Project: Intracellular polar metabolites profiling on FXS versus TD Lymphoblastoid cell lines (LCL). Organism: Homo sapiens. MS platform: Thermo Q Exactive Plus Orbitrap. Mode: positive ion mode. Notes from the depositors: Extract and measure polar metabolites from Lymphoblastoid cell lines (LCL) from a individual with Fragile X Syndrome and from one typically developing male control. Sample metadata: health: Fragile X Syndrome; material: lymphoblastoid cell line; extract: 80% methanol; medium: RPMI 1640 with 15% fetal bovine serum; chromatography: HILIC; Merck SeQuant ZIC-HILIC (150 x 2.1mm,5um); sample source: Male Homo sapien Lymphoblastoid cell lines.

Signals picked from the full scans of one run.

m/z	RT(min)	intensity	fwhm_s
244.165	8.27	1.7e5	27
176.092	8.27	1.2e5	17
91.054	8.27	1.0e5	34
215.223	8.27	7.2e4	50
141.138	8.27	6.2e4	9
773.076	8.30	2.7e5	14
523.048	8.30	1.8e5	13
272.171	8.30	1.3e5	19
190.119	8.30	9.5e4	11
237.185	8.30	8.6e4	30
98.060	8.30	6.5e4	10
106.029	8.30	5.9e4	13
126.066	8.30	5.3e4	23
111.075	8.30	4.8e4	9
398.032	8.32	1.7e5	17
97.048	8.32	7.7e4	19
160.116	8.32	6.9e4	13
172.097	8.32	4.7e4	20
148.004	8.34	2.5e5	23
116.034	8.34	2.1e5	13
194.102	8.34	1.4e5	17
131.082	8.34	1.1e5	20
473.119	8.34	1.0e5	11
360.149	8.34	1.0e5	13
157.061	8.34	8.1e4	9
88.040	8.34	7.5e4	10
198.124	8.34	6.8e4	40
166.046	8.34	6.1e4	11
245.136	8.34	5.1e4	10
134.058	8.34	4.7e4	7
329.193	8.34	4.7e4	13
206.154	8.34	4.3e4	13
217.158	8.34	3.8e4	16
148.060	8.37	1.8e5	4
117.066	8.37	1.2e5	13
343.164	8.37	8.2e4	14
420.015	8.37	7.2e4	6
152.032	8.37	6.2e4	9
132.121	8.37	5.8e4	21
206.067	8.37	4.1e4	13
576.193	8.39	2.4e5	10
169.986	8.39	2.1e5	13
190.071	8.39	1.8e5	11
72.045	8.39	1.3e5	14
112.051	8.39	6.5e4	17
112.112	8.39	4.9e4	20
325.113	8.39	3.8e4	6
381.079	8.42	2.0e5	19
278.124	8.42	1.1e5	21
177.025	8.42	8.8e4	7
99.056	8.42	7.9e4	19
455.075	8.42	5.0e4	11
146.154	8.42	4.9e4	17
139.087	8.42	4.0e4	13
361.182	8.44	2.7e5	13
263.073	8.44	1.3e5	10
128.954	8.44	7.7e4	14
477.070	8.44	7.4e4	11
314.268	8.44	6.7e4	19
232.169	8.44	4.9e4	16
251.054	8.44	4.6e4	11
184.133	8.44	3.8e4	10
107.086	8.44	3.7e4	20
234.185	8.44	3.6e4	14
167.013	8.44	3.3e4	11
128.071	8.46	3.0e5	16
146.165	8.46	2.0e5	76
101.108	8.46	1.9e5	31
279.093	8.46	1.6e5	6
215.154	8.46	1.4e5	7
436.342	8.46	1.1e5	11
241.154	8.46	1.0e5	23
218.211	8.46	9.4e4	17
428.275	8.46	9.2e4	13
222.116	8.46	8.1e4	13
95.086	8.46	7.1e4	33
143.118	8.46	6.5e4	20
160.133	8.46	6.5e4	14
122.081	8.46	6.2e4	10
286.237	8.46	5.8e4	20
182.190	8.46	5.7e4	13
192.138	8.46	5.7e4	19
166.123	8.46	4.9e4	10
161.132	8.46	4.8e4	19
202.071	8.46	4.6e4	7
213.123	8.46	4.5e4	7
526.432	8.46	4.5e4	13
136.076	8.46	4.5e4	14
203.175	8.46	4.3e4	9
138.091	8.46	4.3e4	17
158.118	8.46	4.2e4	9
174.112	8.46	3.9e4	13
204.087	8.46	3.7e4	11
140.143	8.46	3.5e4	14
89.060	8.46	3.5e4	11
135.117	8.46	3.3e4	9
659.137	8.49	9.1e4	7
104.075	8.49	8.2e4	9
141.113	8.49	7.1e4	21
168.044	8.49	6.3e4	9
